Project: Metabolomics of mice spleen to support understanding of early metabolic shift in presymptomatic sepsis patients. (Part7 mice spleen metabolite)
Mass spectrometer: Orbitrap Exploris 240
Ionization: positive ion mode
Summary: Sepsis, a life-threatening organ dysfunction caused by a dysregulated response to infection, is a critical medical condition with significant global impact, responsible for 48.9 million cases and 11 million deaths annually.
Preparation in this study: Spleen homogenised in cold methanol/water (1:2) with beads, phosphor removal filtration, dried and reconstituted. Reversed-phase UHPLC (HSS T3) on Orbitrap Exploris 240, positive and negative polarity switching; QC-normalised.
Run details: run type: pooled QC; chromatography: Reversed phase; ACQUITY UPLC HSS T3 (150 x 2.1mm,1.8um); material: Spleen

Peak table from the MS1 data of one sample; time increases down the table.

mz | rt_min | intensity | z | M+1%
453.173 | 4.39 | 2.5e6 | 1 | 20
619.146 | 4.39 | 1.2e6 | - | -
317.218 | 4.39 | 9.7e5 | - | -
477.170 | 4.39 | 9.3e5 | - | -
250.080 | 4.39 | 9.3e5 | - | -
288.167 | 4.39 | 7.7e5 | - | -
247.075 | 4.39 | 6.5e5 | - | -
226.082 | 4.39 | 6.0e5 | - | -
618.896 | 4.39 | 5.9e5 | 2 | 78
495.518 | 4.39 | 5.3e5 | - | -
491.193 | 4.39 | 4.8e5 | - | -
445.720 | 4.39 | 4.4e5 | - | -
499.195 | 4.39 | 3.7e5 | - | -
495.920 | 4.39 | 3.6e5 | - | -
113.048 | 4.39 | 2.8e5 | - | -
473.235 | 4.39 | 2.7e5 | - | -
86.096 | 4.41 | 2.5e6 | - | -
347.229 | 4.41 | 1.4e6 | - | -
246.145 | 4.41 | 1.2e6 | 1 | 12
269.113 | 4.41 | 1.1e6 | - | -
274.187 | 4.41 | 7.7e5 | - | -
403.230 | 4.41 | 6.8e5 | - | -
329.722 | 4.41 | 6.8e5 | - | -
201.123 | 4.41 | 4.3e5 | - | -
444.208 | 4.41 | 3.9e5 | - | -
447.236 | 4.41 | 3.5e5 | - | -
229.118 | 4.41 | 3.2e5 | - | -
286.083 | 4.41 | 3.1e5 | - | -
754.972 | 4.41 | 2.7e5 | - | -
217.118 | 4.42 | 2.7e6 | 1 | 8
584.294 | 4.42 | 1.4e6 | - | -
123.044 | 4.42 | 9.6e5 | - | -
507.991 | 4.42 | 8.5e5 | 3 | 70
147.044 | 4.42 | 7.4e5 | - | -
282.006 | 4.42 | 6.4e5 | - | -
302.219 | 4.42 | 5.2e5 | - | -
252.150 | 4.42 | 5.2e5 | - | -
119.049 | 4.42 | 4.5e5 | - | -
604.179 | 4.42 | 4.1e5 | - | -
604.380 | 4.42 | 3.5e5 | - | -
204.063 | 4.42 | 3.3e5 | - | -
383.204 | 4.43 | 2.7e6 | 1 | 19
315.194 | 4.43 | 1.9e6 | 3 | 50
272.124 | 4.43 | 1.2e6 | - | -
271.140 | 4.43 | 7.8e5 | - | -
331.234 | 4.43 | 6.0e5 | - | -
602.843 | 4.43 | 5.8e5 | - | -
641.887 | 4.43 | 4.7e5 | - | -
227.102 | 4.43 | 4.7e5 | - | -
388.256 | 4.43 | 3.5e5 | - | -
769.863 | 4.43 | 3.4e5 | - | -
770.263 | 4.43 | 3.0e5 | - | -
187.108 | 4.44 | 2.5e6 | - | -
590.370 | 4.44 | 1.9e6 | - | -
393.916 | 4.44 | 1.0e6 | 3 | 70
587.123 | 4.44 | 9.9e5 | - | -
134.081 | 4.44 | 9.6e5 | - | -
361.245 | 4.44 | 7.3e5 | - | -
472.288 | 4.44 | 6.1e5 | - | -
586.872 | 4.44 | 5.9e5 | 2 | 84
629.791 | 4.44 | 5.7e5 | - | -
144.066 | 4.44 | 5.2e5 | - | -
770.063 | 4.44 | 4.7e5 | - | -
737.354 | 4.44 | 4.6e5 | - | -
629.992 | 4.44 | 4.5e5 | - | -
279.677 | 4.44 | 4.4e5 | - | -
641.720 | 4.44 | 4.3e5 | 3 | 61
629.590 | 4.44 | 4.2e5 | - | -
469.900 | 4.44 | 4.1e5 | - | -
655.818 | 4.44 | 4.1e5 | - | -
786.986 | 4.44 | 4.0e5 | - | -
630.192 | 4.44 | 3.6e5 | - | -
587.624 | 4.44 | 3.3e5 | - | -
402.232 | 4.44 | 3.3e5 | - | -
656.223 | 4.44 | 3.1e5 | - | -
524.997 | 4.44 | 3.0e5 | - | -
116.071 | 4.44 | 2.9e5 | - | -
258.181 | 4.45 | 1.5e6 | 1 | 13
233.113 | 4.45 | 1.2e6 | 1 | 11
158.154 | 4.45 | 1.0e6 | - | -
310.523 | 4.45 | 9.1e5 | - | -
491.905 | 4.45 | 7.4e5 | 3 | 84
465.280 | 4.45 | 6.2e5 | - | -
665.663 | 4.45 | 5.1e5 | - | -
665.913 | 4.45 | 3.6e5 | - | -
388.231 | 4.45 | 2.8e5 | - | -
491.570 | 4.45 | 2.8e5 | - | -
104.053 | 4.46 | 2.1e6 | - | -
345.225 | 4.46 | 1.8e6 | - | -
219.098 | 4.46 | 1.3e6 | - | -
430.241 | 4.46 | 4.7e5 | - | -
655.331 | 4.46 | 4.2e5 | - | -
614.109 | 4.46 | 3.9e5 | - | -
614.538 | 4.46 | 3.5e5 | - | -
331.209 | 4.47 | 8.3e5 | - | -
276.119 | 4.47 | 7.8e5 | - | -
614.252 | 4.47 | 5.6e5 | - | -
614.396 | 4.47 | 4.7e5 | - | -
222.656 | 4.47 | 4.6e5 | - | -
258.108 | 4.47 | 4.1e5 | - | -
637.164 | 4.47 | 3.9e5 | - | -
716.460 | 4.47 | 3.3e5 | - | -
204.087 | 4.48 | 1.6e6 | - | -
236.113 | 4.48 | 1.2e6 | - | -
186.076 | 4.48 | 5.7e5 | - | -
675.424 | 4.48 | 4.7e5 | - | -
675.224 | 4.48 | 3.6e5 | - | -
562.854 | 4.48 | 3.5e5 | 3 | 64
457.277 | 4.48 | 3.1e5 | - | -
637.039 | 4.48 | 2.7e5 | - | -
404.250 | 4.49 | 1.6e6 | - | -
260.197 | 4.49 | 1.0e6 | - | -
337.714 | 4.49 | 7.7e5 | - | -
152.057 | 4.49 | 5.3e5 | - | -
186.124 | 4.49 | 4.4e5 | - | -
348.070 | 4.49 | 2.9e5 | - | -
307.083 | 4.51 | 2.7e6 | - | -
213.123 | 4.51 | 1.9e6 | 1 | 12
613.159 | 4.51 | 1.2e6 | - | -
356.193 | 4.51 | 8.7e5 | - | -
445.255 | 4.51 | 3.0e5 | - | -
478.604 | 4.52 | 1.9e6 | 3 | 68
249.108 | 4.52 | 1.2e6 | - | -
274.187 | 4.52 | 8.8e5 | - | -
331.234 | 4.52 | 8.0e5 | - | -
355.544 | 4.52 | 7.2e5 | 3 | 64
289.150 | 4.52 | 5.2e5 | - | -
717.904 | 4.52 | 4.4e5 | - | -
645.527 | 4.52 | 2.7e5 | 3 | 59
282.120 | 4.53 | 2.0e6 | - | -
213.134 | 4.53 | 8.8e5 | - | -
648.917 | 4.53 | 4.1e5 | 3 | 93
599.155 | 4.53 | 3.2e5 | - | -
458.236 | 4.54 | 2.4e6 | 1 | 19
375.224 | 4.54 | 7.8e5 | - | -
649.168 | 4.54 | 6.4e5 | - | -
649.084 | 4.54 | 6.3e5 | 1 | 15
649.001 | 4.54 | 5.9e5 | 3 | 65
389.240 | 4.54 | 5.7e5 | 1 | 19
708.000 | 4.54 | 5.2e5 | - | -
659.756 | 4.54 | 4.6e5 | - | -
708.092 | 4.54 | 4.6e5 | - | -
599.232 | 4.54 | 3.7e5 | - | -
708.182 | 4.54 | 3.7e5 | - | -
707.819 | 4.54 | 3.5e5 | - | -
707.910 | 4.54 | 3.2e5 | - | -
246.145 | 4.54 | 3.1e5 | - | -
599.309 | 4.54 | 3.0e5 | - | -
288.155 | 4.55 | 2.0e6 | 1 | 12
609.083 | 4.55 | 3.7e5 | - | -
719.823 | 4.55 | 3.2e5 | - | -
659.839 | 4.55 | 3.2e5 | - | -
659.589 | 4.55 | 3.1e5 | 3 | 105
638.325 | 4.55 | 2.8e5 | - | -
719.733 | 4.55 | 2.7e5 | - | -
659.672 | 4.55 | 2.7e5 | 3 | 91
468.601 | 4.56 | 2.7e6 | 3 | 72
208.653 | 4.56 | 1.3e6 | - | -
290.171 | 4.56 | 9.3e5 | - | -
244.129 | 4.56 | 8.4e5 | - | -
416.298 | 4.56 | 7.6e5 | - | -
245.113 | 4.56 | 7.0e5 | - | -
200.139 | 4.56 | 6.8e5 | - | -
675.216 | 4.56 | 6.0e5 | - | -
675.418 | 4.56 | 4.8e5 | - | -
319.161 | 4.56 | 4.4e5 | - | -
843.769 | 4.56 | 3.8e5 | 2 | 58
563.016 | 4.56 | 3.3e5 | - | -
675.618 | 4.56 | 3.3e5 | - | -
627.735 | 4.56 | 3.3e5 | - | -
599.387 | 4.56 | 3.2e5 | - | -
675.017 | 4.56 | 2.9e5 | - | -
702.398 | 4.57 | 4.7e5 | - | -
562.848 | 4.57 | 4.3e5 | 3 | 71
638.575 | 4.57 | 3.5e5 | - | -
696.354 | 4.57 | 2.8e5 | - | -
627.652 | 4.57 | 2.7e5 | - | -
408.190 | 4.58 | 2.2e6 | 2 | 41
290.135 | 4.58 | 1.4e6 | - | -
272.124 | 4.58 | 7.5e5 | - | -
407.686 | 4.58 | 7.2e5 | - | -
619.876 | 4.58 | 5.9e5 | - | -
619.625 | 4.58 | 5.1e5 | 2 | 94
307.169 | 4.58 | 4.7e5 | - | -
115.087 | 4.58 | 4.6e5 | - | -
657.900 | 4.58 | 4.0e5 | - | -
392.221 | 4.58 | 3.7e5 | - | -
657.652 | 4.58 | 3.7e5 | 2 | 94
147.076 | 4.58 | 3.3e5 | - | -
310.140 | 4.60 | 2.0e6 | 1 | 16
297.108 | 4.60 | 1.8e6 | - | -
229.118 | 4.60 | 1.7e6 | - | -
346.172 | 4.60 | 1.4e6 | - | -
197.090 | 4.60 | 1.2e6 | - | -
143.082 | 4.60 | 9.2e5 | - | -
249.108 | 4.60 | 7.7e5 | - | -
347.229 | 4.60 | 5.9e5 | - | -
648.633 | 4.60 | 5.3e5 | - | -
282.143 | 4.60 | 5.2e5 | - | -
648.381 | 4.60 | 4.8e5 | - | -
